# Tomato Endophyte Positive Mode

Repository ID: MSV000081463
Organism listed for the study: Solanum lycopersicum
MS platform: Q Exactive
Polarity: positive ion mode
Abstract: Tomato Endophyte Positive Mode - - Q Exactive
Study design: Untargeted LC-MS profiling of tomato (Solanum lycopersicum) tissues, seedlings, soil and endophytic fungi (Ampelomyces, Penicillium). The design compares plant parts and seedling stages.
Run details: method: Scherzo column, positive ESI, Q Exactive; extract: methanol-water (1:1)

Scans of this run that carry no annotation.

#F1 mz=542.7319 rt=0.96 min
{122.9247, 100}
{206.8864, 63}
{290.8474, 20}

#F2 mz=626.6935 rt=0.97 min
{122.9247, 100}
{206.8864, 56}
{290.8474, 41}

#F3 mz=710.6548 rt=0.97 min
{122.9247, 100}
{206.8863, 54}
{290.8473, 48}

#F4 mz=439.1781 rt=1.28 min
{231.0842, 40}
{277.0894, 100}

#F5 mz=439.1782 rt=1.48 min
{231.0842, 72}
{277.0893, 100}

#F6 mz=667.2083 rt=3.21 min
{159.0281, 28}
{291.0700, 12}
{399.1271, 100}
